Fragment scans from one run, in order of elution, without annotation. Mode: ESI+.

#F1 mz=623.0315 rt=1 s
623.032:100 540.003:92 477.983:35 558.015:35 475.987:22 393.961:20 455.981:17 415.963:13 413.967:13 331.939:11

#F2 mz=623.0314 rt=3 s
623.033:100 540.002:83 477.983:30 558.014:30 475.987:18 455.979:15 393.959:15 413.968:11 415.963:11 541.005:9

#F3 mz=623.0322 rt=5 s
623.032:100 540.003:79 558.014:31 477.983:29 475.988:18 393.960:18 455.980:15 413.968:12 415.963:12 541.005:10

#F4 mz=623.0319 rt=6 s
623.032:100 540.002:87 558.014:34 477.983:33 475.987:19 393.960:17 455.980:15 413.968:13 415.963:12 541.007:10

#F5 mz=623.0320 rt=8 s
623.032:100 540.003:84 558.013:30 477.983:30 475.988:17 393.961:15 455.980:15 415.964:10 413.967:9 541.006:9

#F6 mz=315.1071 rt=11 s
149.025:100 104.990:24 194.969:13 98.930:10 150.028:9 292.967:8 134.959:5 212.984:4

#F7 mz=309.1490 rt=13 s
164.898:100 191.047:41 84.033:39 130.048:18 128.031:17 225.099:13 168.070:7 273.125:7 212.101:7 192.053:6

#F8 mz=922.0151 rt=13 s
175.088:100 112.854:83 114.851:54 365.090:38 207.024:26 203.026:23 206.988:23 147.077:21 191.047:20 381.065:16

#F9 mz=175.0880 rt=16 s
70.013:100 130.059:30 116.030:14 175.088:11

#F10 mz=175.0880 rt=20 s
70.013:100 130.059:23 116.029:11 71.017:6 175.088:5

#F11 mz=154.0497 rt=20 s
110.029:100 83.012:68 92.999:34 82.004:28 80.995:20 134.992:14 109.993:9 152.022:9 95.014:8 128.006:6

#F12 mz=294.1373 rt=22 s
230.115:100 258.113:42 212.102:31 161.035:24 276.125:23 128.068:12 143.021:11 231.118:11 86.049:11 87.992:9

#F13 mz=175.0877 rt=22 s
70.013:100 130.059:21 116.030:19 88.028:11 175.088:11 132.007:7 130.027:6 112.046:5 72.030:5

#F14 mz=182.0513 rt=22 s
91.008:100 136.038:61 119.009:58 123.005:51 95.003:43 107.006:19 109.021:8 92.011:7 147.009:7 118.027:5

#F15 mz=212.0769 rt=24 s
125.032:100 116.030:64 70.013:36 72.029:21 195.049:18 86.049:17 153.032:9 132.064:9 127.047:5

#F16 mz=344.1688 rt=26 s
116.030:100 227.079:63 201.096:62 244.107:45 147.041:34 102.011:30 72.029:29 70.013:28 195.049:24 130.012:24

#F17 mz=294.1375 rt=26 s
230.115:100 258.113:51 120.041:50 128.068:43 212.102:38 161.036:31 116.030:27 110.029:26 276.126:26 156.042:22

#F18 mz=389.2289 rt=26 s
129.064:100 84.032:85 86.048:45 215.114:41 197.137:37 130.011:30 148.026:27 241.061:22 259.073:20 102.011:18

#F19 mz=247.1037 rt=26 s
116.029:100 83.997:91 86.049:48 184.068:42 125.031:38 70.013:33 104.009:33 141.066:30 72.029:25 109.982:25

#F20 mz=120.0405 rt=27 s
103.010:100 91.008:50 105.001:19 104.014:14 118.025:14 102.003:12 76.989:12 120.040:9 95.005:8 92.012:5

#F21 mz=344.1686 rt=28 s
116.030:100 227.079:59 201.097:53 120.041:45 72.029:33 102.011:29 166.054:24 70.013:23 229.095:19 181.067:14

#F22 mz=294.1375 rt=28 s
128.068:100 120.041:94 230.115:53 86.049:42 132.064:31 166.054:23 174.082:19 212.102:19 258.114:16 161.036:11

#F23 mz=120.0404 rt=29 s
103.010:100 91.007:48 105.001:24 120.040:15 102.003:12 76.988:11 104.015:10 95.003:10 118.025:7 80.984:6

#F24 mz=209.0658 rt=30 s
146.025:100 118.025:58 120.004:52 132.007:24 94.019:21 174.025:18 136.039:15 91.007:12 147.028:8 128.011:8

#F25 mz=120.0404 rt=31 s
103.010:100 91.007:38 105.001:21 104.013:17 118.024:16 76.988:14 120.040:11 95.003:11 102.003:10 80.984:5

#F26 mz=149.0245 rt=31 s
103.011:100 91.008:22 79.005:18 105.002:15 84.035:10 95.004:9 83.996:7 104.013:7 105.027:6

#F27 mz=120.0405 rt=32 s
103.010:100 91.008:45 105.002:28 76.988:14 120.041:14 104.013:13 118.024:12 95.004:9 102.003:9 80.985:8

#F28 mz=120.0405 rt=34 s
103.011:100 91.007:39 105.002:29 76.987:15 118.023:12 95.003:11 104.014:10 120.041:10 80.985:5

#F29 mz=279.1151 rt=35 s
136.038:100 116.030:22 119.009:18 91.008:17 137.041:8 70.013:6

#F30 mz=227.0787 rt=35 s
181.067:100 83.996:80 70.013:72 116.029:51 125.032:39 153.068:12 209.065:11 182.071:10 86.049:10 110.029:9

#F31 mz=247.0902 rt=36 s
116.030:100 70.013:31 104.009:26 125.032:17 86.049:15 199.081:15 181.067:12 83.996:10 60.956:10 120.041:7

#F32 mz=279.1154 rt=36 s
136.039:100 116.029:25 119.009:21 91.008:17 137.042:7 70.013:6

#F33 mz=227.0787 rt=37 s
181.067:100 83.996:75 70.013:75 116.029:51 125.032:35 86.049:20 209.068:13 110.029:10 153.067:10 182.071:8

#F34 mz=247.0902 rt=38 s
116.030:100 70.013:30 104.010:26 199.081:16 86.049:12 125.032:12 60.956:9 83.996:8 182.052:6 171.046:6

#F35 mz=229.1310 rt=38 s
70.014:100 181.068:97 116.029:81 86.049:79 83.996:51 125.032:33 182.069:12 209.066:12 153.069:11 110.030:10

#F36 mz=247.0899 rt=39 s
116.030:100 104.009:29 70.013:24 199.080:16 125.032:15 86.049:9 60.956:8 182.052:7 171.045:6 83.997:6

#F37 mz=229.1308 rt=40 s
86.049:100 70.013:100 116.030:92 181.067:72 83.996:42 125.032:32 110.029:14 182.069:13 209.066:8 153.069:8

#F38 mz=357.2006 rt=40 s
244.107:100 147.041:63 130.012:26 70.013:19 227.079:17 86.049:13 129.064:12 245.111:12 116.030:11 136.039:10

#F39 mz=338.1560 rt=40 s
286.133:100 258.135:55 241.107:48 83.996:38 102.011:35 130.012:35 148.025:32 112.045:20 241.060:18 157.075:17

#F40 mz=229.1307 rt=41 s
116.029:100 86.049:84 70.013:69 181.067:44 83.996:22 69.017:12 125.032:10 182.072:7 209.065:5 117.033:5

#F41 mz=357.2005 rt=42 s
244.107:100 147.041:58 130.012:29 86.049:16 70.013:16 227.078:14 245.111:9 116.030:9 129.064:9 136.038:8

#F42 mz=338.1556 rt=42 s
286.133:100 258.135:59 83.996:51 130.012:48 241.107:42 148.025:35 102.011:34 112.045:21 241.060:18 227.079:16

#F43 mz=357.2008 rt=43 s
244.107:100 147.041:67 130.012:25 86.049:21 227.079:19 70.013:18 116.030:14 141.066:11 245.110:11 226.095:10

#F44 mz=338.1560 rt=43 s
286.133:100 258.135:57 241.107:51 130.012:47 83.996:44 102.011:37 148.026:36 241.060:20 112.045:19 199.081:17

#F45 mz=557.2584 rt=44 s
279.116:100 136.038:62 116.030:52 280.119:17 137.042:7 262.088:7 146.028:5

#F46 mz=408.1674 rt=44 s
245.091:100 136.038:49 126.016:19 70.013:16 183.084:14 225.099:13 246.094:12 229.095:12 144.029:7 248.074:5

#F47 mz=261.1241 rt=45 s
83.996:100 86.049:74 110.029:40 130.011:35 198.084:27 170.087:15 98.930:14 132.064:13 102.011:10 244.096:7

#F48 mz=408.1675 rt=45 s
245.091:100 136.038:46 70.013:16 126.016:13 246.095:11 225.100:9 183.084:8 229.095:7 119.008:5 148.026:5

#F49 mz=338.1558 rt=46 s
286.133:100 258.136:49 130.012:45 241.107:44 83.996:37 102.011:36 148.026:33 241.060:20 112.045:19 269.106:17

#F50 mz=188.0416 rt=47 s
118.024:100 143.037:88 146.024:40 115.013:37 144.044:32 142.029:27 91.008:20 117.018:17 170.028:9 119.028:9

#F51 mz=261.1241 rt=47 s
110.029:100 83.996:81 86.049:70 130.012:24 198.085:21 132.064:15 227.090:13 244.097:8 83.012:7 98.930:7

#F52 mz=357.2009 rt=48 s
244.107:100 147.041:61 86.049:37 227.079:25 130.012:24 70.013:20 116.030:20 226.095:19 131.079:17 245.107:11

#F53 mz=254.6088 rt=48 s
110.029:100 84.032:74 129.062:52 83.996:30 120.040:18 86.050:17 70.012:17 227.088:15 241.097:13 130.011:11

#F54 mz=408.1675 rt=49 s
188.042:100 245.091:44 146.025:22 205.071:21 136.038:21 189.045:11 70.013:6 246.094:5 159.059:5 126.016:5

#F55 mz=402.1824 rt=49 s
148.025:100 373.161:80 84.033:74 116.029:61 129.064:59 130.012:55 235.070:50 70.013:41 102.011:38 258.124:30

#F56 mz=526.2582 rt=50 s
227.090:100 110.029:99 526.259:34 508.247:16 116.030:16 86.049:15 437.207:13 209.076:13 279.116:12 187.043:11

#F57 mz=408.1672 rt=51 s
188.042:100 245.091:66 136.038:30 146.025:23 205.070:20 70.013:11 189.045:11 126.016:8 246.094:6 225.099:6

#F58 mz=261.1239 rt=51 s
83.996:100 86.049:79 110.029:64 130.011:29 198.085:24 132.064:14 142.014:13 170.087:10 244.096:9 227.091:8

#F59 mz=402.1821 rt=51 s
148.026:100 84.033:76 373.161:60 116.030:59 129.064:56 240.112:46 235.069:46 130.012:41 70.013:40 258.124:35

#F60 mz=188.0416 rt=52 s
118.025:100 143.037:84 115.013:40 144.044:31 146.025:31 142.029:24 91.008:18 117.017:17 170.029:10 116.018:8

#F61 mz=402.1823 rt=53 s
148.025:100 84.033:72 373.160:63 129.063:61 235.070:58 116.029:57 130.011:55 70.013:42 240.112:34 258.125:31

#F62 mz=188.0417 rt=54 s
118.025:100 143.037:88 115.013:38 146.025:33 144.044:30 142.029:29 91.008:18 117.017:15 170.029:10 116.018:8

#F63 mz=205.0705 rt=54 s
118.024:100 146.024:88 143.037:51 144.045:44 132.043:28 142.029:22 115.013:20 130.027:20 170.029:19 159.058:16

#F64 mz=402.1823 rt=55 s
148.025:100 84.033:73 373.161:64 130.012:51 235.070:51 129.064:49 116.030:45 70.013:40 240.111:28 258.126:28

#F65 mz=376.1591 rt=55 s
181.031:100 102.011:94 132.064:83 83.996:82 199.044:81 217.056:66 86.049:66 201.097:59 247.105:35 181.067:27

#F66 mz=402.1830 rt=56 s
148.026:100 84.032:74 373.161:63 235.069:52 129.064:51 70.013:45 116.029:42 130.012:41 240.111:30 83.997:30

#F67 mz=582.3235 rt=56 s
129.064:100 582.324:62 215.114:48 240.112:20 343.221:10 351.154:10 368.182:9 84.033:8 130.067:7 465.239:7

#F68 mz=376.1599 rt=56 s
102.011:100 83.996:91 181.031:90 217.057:73 199.044:66 86.049:65 132.064:64 201.097:47 181.067:31 247.105:29

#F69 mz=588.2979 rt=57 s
285.101:100 187.079:93 303.114:64 202.055:57 286.090:23 384.179:23 268.073:16 259.083:13 304.106:11 275.117:10

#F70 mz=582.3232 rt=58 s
129.064:100 582.324:59 215.114:49 240.112:19 351.154:10 343.222:10 368.181:9 84.032:8 465.240:8 130.067:7

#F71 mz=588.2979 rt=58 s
187.079:100 285.101:94 303.114:61 202.055:55 384.178:25 286.090:20 268.073:15 259.084:11 188.083:9 257.102:9

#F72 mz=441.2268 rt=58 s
169.102:100 230.090:74 227.079:67 244.107:64 197.101:50 116.029:45 147.041:35 178.056:31 70.013:30 326.157:21

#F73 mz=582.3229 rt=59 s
129.064:100 582.324:57 215.114:48 240.112:18 343.221:10 130.067:9 351.154:7 84.032:7 465.239:7 195.048:6

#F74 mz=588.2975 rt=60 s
187.079:100 285.102:91 303.114:61 202.055:54 384.177:24 286.089:22 268.073:13 259.083:12 304.106:11 229.131:11

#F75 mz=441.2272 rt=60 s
230.090:100 169.102:94 244.107:65 227.079:54 197.101:42 147.041:37 116.029:37 70.013:28 178.055:27 173.098:21

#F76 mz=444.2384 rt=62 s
244.107:100 230.090:82 147.041:51 169.102:44 227.079:31 173.098:27 70.013:26 116.029:20 197.101:19 213.061:18

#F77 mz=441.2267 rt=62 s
230.090:100 169.102:75 244.107:67 227.079:52 147.041:35 197.101:34 116.030:30 70.013:29 178.056:22 173.098:19

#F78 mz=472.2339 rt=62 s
181.067:100 208.082:96 454.224:94 180.082:63 209.066:58 229.094:57 183.083:46 211.082:42 229.131:38 215.114:35

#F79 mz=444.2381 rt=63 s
244.107:100 230.090:95 147.041:51 169.102:42 227.078:34 173.098:28 70.013:25 213.062:20 116.030:20 197.101:18

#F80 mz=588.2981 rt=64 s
187.079:100 285.101:95 303.114:65 202.055:58 384.178:25 286.089:24 268.073:13 229.131:12 259.082:11 304.103:10

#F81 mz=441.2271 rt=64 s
230.090:100 169.102:64 244.107:61 227.079:43 147.041:30 197.101:30 70.013:27 116.029:26 213.061:20 178.056:17

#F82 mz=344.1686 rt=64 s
116.030:100 227.079:80 199.081:68 201.096:63 70.013:58 183.084:53 229.094:49 102.011:35 72.030:30 86.049:24

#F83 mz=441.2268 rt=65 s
230.090:100 169.102:60 244.107:59 227.079:37 147.041:29 197.101:28 70.013:23 116.030:21 213.062:21 178.056:16

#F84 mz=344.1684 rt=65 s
116.030:100 227.078:78 70.013:74 183.084:68 201.097:65 199.081:62 229.094:48 102.011:41 86.049:34 72.029:29

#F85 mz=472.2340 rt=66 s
454.223:100 208.082:97 181.067:88 209.067:65 229.095:62 183.083:53 180.083:53 211.082:52 355.149:42 102.011:41

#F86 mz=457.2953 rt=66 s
229.131:100 116.030:67 86.049:16 230.135:12 117.033:4

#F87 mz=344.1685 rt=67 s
116.029:100 70.013:74 201.097:70 227.079:70 199.081:66 229.095:52 183.085:46 102.011:37 129.064:34 72.030:34

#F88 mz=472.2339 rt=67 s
208.082:100 181.068:99 454.222:96 209.066:65 180.083:64 229.095:58 211.082:55 183.083:45 355.148:41 102.011:38

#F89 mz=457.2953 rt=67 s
229.131:100 116.030:69 86.049:16 230.134:13 117.033:4

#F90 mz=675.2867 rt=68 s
332.131:100 244.107:45 245.055:24 185.063:19 235.070:16 333.135:16 157.064:8 217.057:7 658.306:6 245.108:6

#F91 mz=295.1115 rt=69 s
120.041:100 83.996:16 186.062:12 103.011:10 166.054:9 121.044:8 131.011:7 232.073:7 107.006:4

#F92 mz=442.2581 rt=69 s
230.090:100 244.107:87 169.102:63 227.079:46 147.041:40 70.013:30 197.101:29 116.030:23 173.097:23 213.061:22

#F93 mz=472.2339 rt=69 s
208.082:100 181.067:85 454.223:84 209.067:59 180.083:55 211.082:51 229.095:51 183.083:40 102.011:34 355.149:32

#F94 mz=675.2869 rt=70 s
332.131:100 244.107:30 245.054:24 235.070:21 185.062:18 333.134:14 157.064:8 217.057:7 344.131:6 227.041:6

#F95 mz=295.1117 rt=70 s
120.041:100 83.996:17 186.062:13 121.044:9 103.010:9 166.054:9 131.011:8 232.074:7

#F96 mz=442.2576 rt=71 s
230.090:100 244.107:86 169.102:74 227.079:48 147.041:41 197.101:32 70.013:28 116.030:27 173.098:21 213.061:21

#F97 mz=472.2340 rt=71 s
208.081:100 181.067:86 454.223:81 229.094:66 180.083:61 209.067:55 211.082:48 183.083:43 355.149:39 215.115:33

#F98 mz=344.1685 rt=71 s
116.029:100 227.079:60 70.013:49 199.080:47 183.084:43 229.095:43 102.011:41 201.097:40 86.049:36 72.029:35

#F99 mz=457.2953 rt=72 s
229.131:100 116.030:69 86.049:17 230.134:13 117.033:4

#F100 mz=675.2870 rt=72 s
332.132:100 244.108:22 245.055:20 235.070:19 185.063:17 333.134:15 157.064:8 217.056:6 227.042:6 658.304:6

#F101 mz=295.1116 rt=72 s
120.041:100 83.996:18 186.062:13 166.054:9 121.044:9 103.011:8 232.073:8 131.011:6

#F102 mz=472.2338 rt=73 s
208.082:100 181.068:84 454.223:82 229.095:62 180.083:55 209.066:54 211.082:50 183.084:45 355.148:39 102.011:32

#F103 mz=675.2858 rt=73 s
332.131:100 245.054:23 185.063:19 235.070:17 244.107:17 333.134:15 157.065:9 217.056:7 658.306:5 227.043:5

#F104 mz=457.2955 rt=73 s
229.131:100 116.030:66 86.049:15 230.135:11

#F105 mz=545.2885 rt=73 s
230.090:100 215.114:84 229.131:40 116.030:23 119.041:18 316.172:18 331.148:18 213.061:13 86.049:11 231.092:11

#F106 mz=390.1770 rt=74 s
230.115:100 86.049:28 307.149:24 355.173:22 215.114:18 102.012:18 83.996:17 241.060:17 130.012:15 259.072:14

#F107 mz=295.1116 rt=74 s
120.041:100 83.996:18 186.063:13 166.054:11 103.011:10 232.073:8 121.044:8 131.011:6 130.012:4

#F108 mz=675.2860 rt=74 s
332.131:100 245.055:25 235.070:19 185.063:17 333.134:17 244.107:13 157.064:7 217.057:6 314.120:6 344.133:5

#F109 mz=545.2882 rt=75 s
230.090:100 215.114:80 229.131:37 116.029:23 316.173:19 119.041:16 331.147:15 213.062:14 86.049:12 231.093:11

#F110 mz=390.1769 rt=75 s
230.115:100 307.150:27 86.049:26 355.174:23 212.102:19 102.011:16 215.114:16 83.996:16 259.072:16 130.012:15

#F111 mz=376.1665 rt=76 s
312.176:100 102.011:89 83.996:84 86.049:75 217.057:73 229.131:73 239.116:71 199.044:67 114.050:67 116.030:61

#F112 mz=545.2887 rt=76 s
230.090:100 215.114:80 229.131:33 116.030:21 316.172:19 331.148:15 119.042:15 231.092:14 213.062:13 86.049:11

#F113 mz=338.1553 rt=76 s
286.133:100 83.996:51 258.136:49 241.106:48 102.011:48 130.011:46 148.025:42 112.046:24 157.075:20 269.107:17

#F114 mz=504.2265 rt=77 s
187.079:100 133.023:73 244.071:53 243.112:35 199.044:23 217.057:21 197.101:20 216.073:15 132.064:14 129.029:14

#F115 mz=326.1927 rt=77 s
213.098:100 116.029:27 70.013:23 272.115:20 86.049:19 84.033:13 129.064:12 110.029:12 214.101:11 98.015:9

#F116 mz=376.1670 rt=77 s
102.011:100 312.176:97 86.049:93 83.996:77 229.132:71 239.116:71 181.031:65 116.029:65 114.049:60 70.014:56

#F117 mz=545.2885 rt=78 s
230.090:100 215.114:85 229.131:25 119.041:21 116.030:21 316.171:17 331.147:16 213.061:15 231.093:12 195.049:12

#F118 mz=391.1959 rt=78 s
230.115:100 307.150:28 355.174:20 212.103:14 86.049:13 231.119:11 116.030:10 83.996:9 130.012:9 241.061:9

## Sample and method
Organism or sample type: Xenorhabdus hominickii
Instrument: impact HD
Run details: extract: water; medium: DSMZ medium 535; strain: DSM 17903; setting: growth temperature 28 C
Dataset: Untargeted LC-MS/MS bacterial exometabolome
